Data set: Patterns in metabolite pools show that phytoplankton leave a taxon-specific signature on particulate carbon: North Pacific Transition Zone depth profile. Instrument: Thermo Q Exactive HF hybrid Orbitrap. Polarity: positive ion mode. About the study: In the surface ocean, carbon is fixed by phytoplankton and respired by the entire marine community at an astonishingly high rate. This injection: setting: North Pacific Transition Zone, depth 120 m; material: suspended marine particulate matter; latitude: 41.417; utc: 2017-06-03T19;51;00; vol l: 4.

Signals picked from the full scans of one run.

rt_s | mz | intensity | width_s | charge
134 | 181.026 | 4.0e5 | 5 | -
136 | 165.091 | 1.2e6 | 13 | 1
136 | 119.086 | 8.3e5 | 11 | 1
136 | 91.055 | 5.8e5 | 14 | 1
137 | 227.175 | 5.7e5 | 5 | 1
137 | 147.080 | 4.9e5 | 13 | 1
137 | 210.160 | 3.2e5 | 6 | -
137 | 123.081 | 2.8e5 | 13 | -
138 | 132.102 | 1.8e6 | 4 | 1
138 | 282.170 | 4.5e5 | 6 | 1
138 | 89.060 | 3.3e5 | 4 | -
138 | 239.175 | 3.0e5 | 5 | -
138 | 198.149 | 2.4e5 | 4 | -
138 | 187.144 | 2.3e5 | 5 | -
139 | 182.118 | 6.8e6 | 14 | 1
139 | 124.087 | 6.5e6 | 5 | 1
139 | 151.096 | 6.3e6 | 4 | 1
139 | 168.123 | 4.1e6 | 4 | -
139 | 125.082 | 2.1e6 | 4 | 1
139 | 153.074 | 1.9e6 | 5 | 1
139 | 239.139 | 1.1e6 | 5 | 1
139 | 100.076 | 9.8e5 | 5 | -
139 | 165.113 | 8.6e5 | 5 | 1
139 | 185.100 | 8.5e5 | 5 | 1
139 | 247.167 | 6.9e5 | 5 | -
139 | 130.086 | 5.1e5 | 5 | -
139 | 286.128 | 4.5e5 | 5 | -
139 | 166.097 | 4.1e5 | 137 | -
139 | 164.107 | 3.0e5 | 16 | -
139 | 110.060 | 2.9e5 | 8 | -
139 | 283.127 | 2.5e5 | 4 | -
139 | 139.087 | 2.2e5 | 14 | -
140 | 206.139 | 2.7e7 | 5 | 1
140 | 200.128 | 1.9e6 | 21 | 1
140 | 98.072 | 1.2e6 | 5 | -
140 | 97.076 | 7.8e5 | 9 | 1
140 | 111.056 | 5.5e5 | 323 | -
140 | 188.128 | 5.5e5 | 5 | -
140 | 84.064 | 4.8e5 | 337 | -
140 | 228.121 | 4.1e5 | 5 | -
140 | 170.118 | 3.7e5 | 5 | -
140 | 315.301 | 3.0e5 | 7 | -
140 | 163.098 | 2.7e5 | 7 | -
140 | 142.097 | 2.3e5 | 5 | -
141 | 101.071 | 2.2e6 | 11 | 1
141 | 110.072 | 7.7e5 | 55 | -
141 | 284.149 | 5.2e5 | 10 | 1
141 | 225.207 | 2.4e5 | 43 | -
144 | 125.071 | 1.5e6 | 18 | 1
144 | 124.041 | 2.7e5 | 15 | -
154 | 89.071 | 2.5e5 | 15 | -
163 | 100.076 | 6.3e5 | 51 | -
181 | 101.071 | 1.3e6 | 295 | 1
181 | 125.082 | 5.9e5 | 62 | -
185 | 383.218 | 4.8e5 | 426 | 1
188 | 110.072 | 4.4e5 | 29 | -
188 | 444.270 | 3.8e5 | 282 | -
189 | 400.244 | 6.0e5 | 419 | 1
195 | 110.072 | 4.1e5 | 4 | -
200 | 234.918 | 3.4e5 | 38 | -
200 | 241.155 | 2.3e5 | 501 | 1
201 | 324.846 | 1.0e6 | 13 | 1
201 | 165.008 | 2.2e5 | 55 | -
202 | 442.869 | 3.2e5 | 42 | -
203 | 144.982 | 1.3e7 | 66 | 1
203 | 233.915 | 6.5e6 | 40 | -
203 | 235.913 | 5.7e6 | 40 | 1
203 | 353.936 | 2.7e6 | 104 | 1
203 | 322.847 | 7.9e5 | 13 | 1
203 | 444.867 | 2.9e5 | 30 | -
204 | 103.956 | 2.6e5 | 60 | -
218 | 265.003 | 7.2e5 | 480 | -
218 | 292.014 | 4.6e5 | 351 | -
218 | 190.957 | 2.8e5 | 182 | -
220 | 171.084 | 1.1e7 | 7 | 1
220 | 153.074 | 6.2e6 | 7 | 1
220 | 268.014 | 7.2e5 | 476 | -
220 | 170.100 | 2.7e5 | 9 | -
223 | 172.091 | 4.7e5 | 7 | -
223 | 154.080 | 3.6e5 | 6 | -
224 | 150.112 | 1.1e6 | 7 | 1
224 | 121.040 | 3.9e5 | 28 | -
224 | 139.050 | 3.3e5 | 33 | -
225 | 111.092 | 5.5e5 | 16 | 1
226 | 126.066 | 1.4e6 | 232 | -
226 | 315.301 | 2.4e5 | 10 | 1
227 | 61.040 | 1.1e6 | 168 | -
230 | 181.127 | 2.4e5 | 9 | -
235 | 117.102 | 2.2e5 | 6 | -
236 | 88.076 | 7.4e5 | 22 | 1
247 | 188.958 | 3.0e5 | 182 | -
255 | 270.134 | 2.5e5 | 42 | 1
268 | 214.064 | 3.5e5 | 50 | 1
269 | 268.104 | 5.1e5 | 23 | -
287 | 136.062 | 3.3e6 | 17 | 1
310 | 373.093 | 2.4e5 | 279 | -
314 | 312.040 | 1.3e6 | 318 | -
314 | 125.082 | 5.8e5 | 115 | -
321 | 90.092 | 8.5e5 | 397 | -
324 | 215.106 | 2.5e5 | 15 | -
325 | 154.053 | 9.0e5 | 15 | 1
326 | 95.024 | 2.3e5 | 605 | -
331 | 144.982 | 2.3e7 | 25 | 1
331 | 233.915 | 1.8e7 | 16 | 1
331 | 324.846 | 5.7e6 | 12 | 1
331 | 322.847 | 4.6e6 | 11 | 1
331 | 353.936 | 4.0e6 | 54 | 1
331 | 237.911 | 3.6e6 | 16 | 1
331 | 442.869 | 6.9e5 | 21 | 1
331 | 192.888 | 5.9e5 | 14 | -
331 | 181.102 | 5.9e5 | 25 | 1
331 | 103.956 | 4.3e5 | 21 | -
331 | 165.008 | 3.7e5 | 27 | -
331 | 219.899 | 3.1e5 | 15 | -
331 | 221.897 | 2.9e5 | 17 | -
331 | 417.774 | 2.8e5 | 10 | -
331 | 502.711 | 2.4e5 | 9 | -
331 | 130.967 | 2.3e5 | 16 | -
332 | 413.778 | 1.2e6 | 11 | 1
332 | 411.780 | 7.2e5 | 9 | 1
332 | 194.886 | 5.1e5 | 14 | -
332 | 328.842 | 4.1e5 | 12 | -
332 | 283.819 | 2.2e5 | 12 | -
335 | 138.055 | 1.7e7 | 21 | 1
338 | 174.022 | 3.0e5 | 14 | -
342 | 116.144 | 2.4e6 | 599 | -
342 | 166.086 | 4.2e5 | 28 | -
342 | 120.081 | 2.7e5 | 27 | -
345 | 118.123 | 3.5e5 | 32 | -
350 | 174.137 | 2.4e5 | 25 | -
351 | 61.040 | 9.9e5 | 30 | -
362 | 84.064 | 4.5e5 | 75 | -
365 | 137.046 | 3.2e5 | 35 | -
377 | 126.103 | 3.9e5 | 105 | -
378 | 276.196 | 2.6e5 | 504 | 1
379 | 239.139 | 6.2e5 | 280 | 1
380 | 125.082 | 6.3e5 | 98 | -
380 | 130.159 | 4.3e5 | 377 | -
393 | 125.071 | 9.7e5 | 390 | -
393 | 137.046 | 9.6e5 | 25 | 1
393 | 88.076 | 4.7e5 | 100 | -
394 | 111.056 | 4.9e5 | 110 | -
398 | 110.072 | 5.3e5 | 378 | 1
399 | 228.098 | 2.4e5 | 17 | -
404 | 144.102 | 2.4e6 | 21 | 1
409 | 132.102 | 3.8e6 | 24 | 1
413 | 151.144 | 3.9e5 | 16 | 1
414 | 184.064 | 8.0e5 | 14 | 1
414 | 127.073 | 3.5e5 | 14 | -
414 | 285.144 | 3.1e5 | 24 | -
415 | 76.076 | 2.5e7 | 20 | 1
415 | 77.080 | 8.6e5 | 20 | -
415 | 109.076 | 5.6e5 | 278 | -
420 | 112.051 | 2.5e6 | 13 | 1
423 | 157.097 | 7.2e5 | 21 | -
424 | 97.076 | 4.6e5 | 51 | -
424 | 87.092 | 3.3e5 | 4 | -
428 | 61.040 | 1.0e6 | 73 | -
428 | 160.097 | 3.2e5 | 22 | -
429 | 96.064 | 4.9e5 | 198 | -
430 | 152.071 | 5.0e5 | 18 | -
433 | 88.076 | 4.8e5 | 71 | -
435 | 95.061 | 8.7e6 | 244 | -
435 | 112.087 | 4.8e6 | 195 | -
435 | 125.082 | 5.3e5 | 51 | -
435 | 128.082 | 2.8e5 | 326 | -
435 | 136.087 | 2.8e5 | 493 | -
436 | 98.072 | 5.3e5 | 58 | -
438 | 179.005 | 1.2e6 | 18 | 1
439 | 126.066 | 1.5e6 | 228 | -
439 | 61.040 | 9.9e5 | 14 | -
439 | 113.091 | 2.5e5 | 194 | -
440 | 87.094 | 3.1e5 | 17 | -
441 | 445.166 | 4.6e5 | 138 | -
442 | 133.099 | 8.9e5 | 18 | 1
443 | 94.046 | 1.3e6 | 67 | -
444 | 120.093 | 3.5e5 | 17 | -
447 | 153.077 | 1.9e6 | 24 | -
447 | 119.083 | 9.8e5 | 17 | -
447 | 423.183 | 7.8e5 | 353 | 1
447 | 136.051 | 4.2e5 | 23 | -
447 | 118.418 | 2.4e5 | 8 | -
448 | 118.086 | 2.6e8 | 18 | 1
448 | 117.756 | 2.8e5 | 15 | -
450 | 186.124 | 1.7e6 | 119 | -
450 | 141.066 | 1.4e6 | 15 | -
450 | 273.148 | 1.1e6 | 149 | 1
452 | 111.056 | 4.5e5 | 13 | -
454 | 204.123 | 5.7e5 | 18 | -
455 | 131.118 | 2.7e5 | 279 | -
455 | 157.097 | 2.6e5 | 22 | -
457 | 63.064 | 3.0e5 | 288 | -
463 | 111.056 | 4.4e5 | 34 | -
463 | 98.072 | 4.3e5 | 15 | -
463 | 97.076 | 3.6e5 | 24 | -
464 | 139.143 | 3.6e5 | 4 | -
470 | 139.143 | 5.5e5 | 11 | -
471 | 160.097 | 2.8e5 | 20 | -
478 | 98.072 | 3.3e5 | 6 | -
479 | 138.055 | 1.5e7 | 14 | 1
479 | 137.046 | 2.9e5 | 22 | -
482 | 94.546 | 2.5e5 | 26 | -
484 | 114.092 | 4.3e5 | 15 | -
485 | 62.061 | 9.9e6 | 556 | -
485 | 158.081 | 2.3e5 | 14 | -
486 | 175.108 | 6.2e5 | 16 | -
490 | 181.031 | 4.3e5 | 46 | -
490 | 118.065 | 2.3e5 | 188 | -
491 | 148.097 | 9.6e5 | 35 | 1
491 | 275.091 | 7.1e5 | 92 | 1
491 | 112.051 | 3.7e5 | 16 | -
493 | 87.092 | 1.7e6 | 4 | -
493 | 98.072 | 7.3e5 | 23 | -
493 | 97.076 | 6.7e5 | 58 | -
493 | 126.103 | 5.9e5 | 4 | -
493 | 129.102 | 4.3e5 | 81 | -
493 | 102.067 | 4.3e5 | 4 | -
493 | 73.077 | 3.5e5 | 5 | -
493 | 117.066 | 3.2e5 | 4 | -
493 | 103.087 | 2.5e5 | 15 | -
493 | 85.077 | 2.5e5 | 4 | -
493 | 122.072 | 2.3e5 | 15 | -
493 | 75.056 | 2.2e5 | 4 | -
495 | 122.081 | 3.4e6 | 12 | 1
495 | 333.169 | 4.6e5 | 10 | -
495 | 111.056 | 4.1e5 | 65 | -
498 | 104.071 | 1.7e6 | 134 | -
498 | 172.116 | 4.7e5 | 178 | -
498 | 143.082 | 2.8e6 | 14 | 1
498 | 114.092 | 4.1e5 | 112 | -
499 | 88.076 | 4.6e5 | 72 | -
501 | 176.092 | 2.4e5 | 13 | -
502 | 171.113 | 5.3e6 | 189 | -
502 | 170.118 | 4.1e5 | 15 | -
504 | 61.040 | 1.4e6 | 66 | -
505 | 162.112 | 5.5e6 | 17 | 1
505 | 152.057 | 4.8e6 | 13 | 1
505 | 139.050 | 3.3e5 | 10 | -
506 | 106.087 | 5.1e5 | 24 | 1
506 | 92.037 | 3.0e5 | 123 | -
510 | 285.144 | 5.5e5 | 16 | 1
510 | 168.069 | 3.7e5 | 18 | 1
511 | 146.118 | 3.2e5 | 17 | -
513 | 80.132 | 2.2e5 | 25 | -
514 | 121.032 | 2.1e6 | 14 | 1
514 | 126.137 | 7.0e5 | 26 | -
516 | 236.149 | 3.7e5 | 18 | 1
517 | 173.092 | 2.8e5 | 15 | -
518 | 95.044 | 3.0e5 | 102 | -
519 | 180.102 | 1.5e6 | 14 | -
519 | 165.058 | 2.5e5 | 15 | -
520 | 160.097 | 2.1e6 | 16 | 1
520 | 189.123 | 4.3e5 | 16 | 1
521 | 143.082 | 3.8e6 | 16 | 1
521 | 166.086 | 8.9e5 | 15 | 1
525 | 130.086 | 2.2e5 | 17 | -
526 | 603.746 | 2.3e5 | 22 | -
527 | 227.980 | 2.5e6 | 39 | -
527 | 285.904 | 5.0e5 | 30 | 1
527 | 114.987 | 4.8e5 | 23 | -
527 | 312.888 | 3.3e5 | 21 | -
527 | 605.744 | 3.1e5 | 21 | -
527 | 310.890 | 3.1e5 | 22 | -
527 | 607.742 | 2.4e5 | 20 | -
528 | 225.982 | 2.3e6 | 39 | -
528 | 283.906 | 8.1e5 | 29 | -
528 | 194.085 | 4.5e5 | 65 | -
528 | 116.985 | 4.5e5 | 22 | -
528 | 125.082 | 3.9e5 | 127 | -
528 | 281.909 | 3.8e5 | 28 | 1
528 | 229.978 | 3.3e5 | 38 | -
528 | 397.757 | 3.1e5 | 26 | -
528 | 186.954 | 2.9e5 | 36 | -
528 | 399.755 | 2.4e5 | 26 | 1
528 | 395.759 | 2.3e5 | 26 | 1
528 | 339.833 | 2.2e5 | 28 | 1
533 | 226.983 | 2.7e5 | 39 | -
534 | 198.124 | 3.2e5 | 15 | 1
534 | 228.981 | 2.7e5 | 39 | -
535 | 184.956 | 2.7e5 | 41 | 1
541 | 61.040 | 1.3e6 | 52 | -
543 | 155.081 | 2.4e7 | 15 | 1
545 | 116.071 | 4.4e6 | 15 | 1
545 | 70.066 | 3.9e5 | 16 | -
547 | 123.115 | 6.8e6 | 15 | 1
547 | 122.108 | 1.6e6 | 15 | -
547 | 158.118 | 5.8e5 | 18 | 1
547 | 237.911 | 4.1e5 | 13 | -
547 | 77.110 | 4.0e5 | 16 | -
547 | 121.102 | 3.5e5 | 12 | -
547 | 82.014 | 2.4e5 | 23 | -
548 | 164.067 | 1.5e7 | 53 | 1
548 | 233.915 | 2.0e6 | 13 | 1
548 | 95.044 | 3.5e5 | 18 | -
548 | 180.044 | 2.7e5 | 34 | -
548 | 222.112 | 2.6e5 | 170 | -
548 | 151.035 | 9.1e5 | 44 | 1
548 | 192.062 | 4.2e5 | 36 | -
549 | 144.982 | 9.7e6 | 18 | 1
550 | 123.040 | 1.1e7 | 54 | 1
550 | 353.936 | 2.1e6 | 15 | 1
550 | 141.051 | 1.8e6 | 62 | -
550 | 181.031 | 7.2e5 | 24 | -
550 | 275.091 | 5.9e5 | 36 | -
550 | 82.014 | 2.7e5 | 31 | -
550 | 313.000 | 2.2e5 | 21 | -
551 | 273.148 | 2.9e5 | 17 | 1
553 | 166.064 | 2.1e6 | 53 | -
553 | 165.067 | 1.6e6 | 49 | -
553 | 139.018 | 8.0e5 | 45 | -
553 | 213.123 | 4.0e5 | 342 | -
553 | 121.102 | 2.7e5 | 5 | -
553 | 199.042 | 2.3e5 | 22 | 1
554 | 124.044 | 4.4e5 | 56 | -
555 | 143.048 | 2.2e5 | 63 | -
556 | 166.046 | 6.2e5 | 117 | -
557 | 88.076 | 3.6e5 | 46 | -
558 | 84.064 | 3.7e5 | 9 | -
558 | 84.081 | 7.8e5 | 76 | -
558 | 194.118 | 5.8e5 | 172 | -
558 | 111.056 | 3.3e5 | 59 | -
558 | 296.046 | 3.0e5 | 27 | -
558 | 144.102 | 3.0e5 | 38 | -
558 | 231.134 | 2.8e5 | 175 | 1
559 | 312.041 | 8.2e5 | 25 | -
561 | 109.076 | 2.5e5 | 26 | -
562 | 250.988 | 6.6e6 | 480 | 1
566 | 152.071 | 5.7e5 | 19 | 1
567 | 139.050 | 5.1e5 | 12 | 1
568 | 122.108 | 3.3e5 | 5 | -
568 | 97.076 | 3.2e5 | 97 | -
569 | 102.128 | 3.7e6 | 107 | 1
569 | 116.071 | 1.2e6 | 8 | 1
569 | 129.102 | 3.8e5 | 77 | 1
570 | 123.115 | 1.5e6 | 8 | 1
570 | 95.044 | 3.7e5 | 12 | -
572 | 84.064 | 3.5e5 | 8 | -
573 | 101.071 | 4.8e5 | 10 | -
581 | 166.086 | 5.7e5 | 21 | -
584 | 190.144 | 2.9e5 | 10 | 1
585 | 101.071 | 4.8e5 | 59 | -
587 | 132.102 | 3.5e7 | 25 | 1
589 | 84.064 | 4.3e5 | 44 | -
591 | 160.097 | 4.4e5 | 26 | 1
592 | 146.118 | 2.8e6 | 9 | 1
598 | 178.123 | 6.4e5 | 33 | 1
605 | 135.047 | 2.9e7 | 11 | 1
605 | 136.047 | 2.2e5 | 10 | -
607 | 88.076 | 2.3e5 | 46 | -
608 | 146.117 | 6.5e6 | 9 | 1
609 | 129.066 | 1.6e7 | 13 | 1
609 | 162.112 | 1.1e7 | 9 | 1
609 | 193.089 | 4.7e5 | 7 | 1
610 | 104.071 | 3.0e5 | 19 | -
611 | 148.106 | 1.4e6 | 30 | 1
614 | 236.149 | 6.6e5 | 9 | 1
618 | 165.132 | 3.3e5 | 30 | -
619 | 212.095 | 5.3e7 | 17 | 1
619 | 88.113 | 9.7e6 | 21 | 1
620 | 125.071 | 2.7e5 | 24 | -
623 | 95.061 | 5.4e5 | 8 | -
627 | 90.092 | 4.9e5 | 29 | -
631 | 95.061 | 3.6e5 | 23 | -
633 | 84.081 | 6.0e5 | 23 | -
633 | 145.061 | 2.7e5 | 9 | -
634 | 134.081 | 2.6e5 | 9 | -
637 | 176.128 | 3.0e6 | 8 | 1
640 | 95.044 | 5.2e5 | 70 | -
642 | 389.056 | 2.5e5 | 50 | -
643 | 192.123 | 2.2e5 | 9 | -
645 | 311.548 | 3.1e5 | 41 | -
646 | 84.081 | 4.9e5 | 4 | -
646 | 175.108 | 3.1e5 | 7 | -
646 | 310.550 | 2.2e5 | 37 | -
647 | 553.059 | 2.5e6 | 46 | -
647 | 710.071 | 1.1e6 | 48 | -
647 | 342.044 | 8.4e5 | 57 | -
647 | 116.118 | 3.1e5 | 24 | -
647 | 312.547 | 3.1e5 | 41 | -
647 | 365.550 | 3.0e5 | 39 | -
647 | 557.053 | 2.8e5 | 47 | -
647 | 392.051 | 2.2e5 | 32 | -
647 | 313.545 | 2.2e5 | 33 | -
648 | 418.553 | 5.5e5 | 34 | -
649 | 252.144 | 5.0e5 | 7 | 1
649 | 341.045 | 2.2e5 | 49 | -
650 | 711.069 | 1.5e7 | 52 | 1
650 | 74.097 | 8.7e6 | 6 | 1
650 | 709.073 | 7.7e6 | 52 | -
650 | 554.057 | 2.1e6 | 45 | -
650 | 707.076 | 1.8e6 | 51 | -
650 | 721.055 | 1.1e6 | 52 | -
650 | 874.073 | 1.0e6 | 32 | 1
650 | 873.075 | 9.2e5 | 32 | -
650 | 606.062 | 8.0e5 | 32 | -
650 | 393.050 | 7.3e5 | 48 | -
650 | 124.087 | 6.2e5 | 6 | -
650 | 871.078 | 5.1e5 | 33 | -
650 | 445.055 | 5.0e5 | 38 | -
650 | 658.066 | 2.7e5 | 45 | -
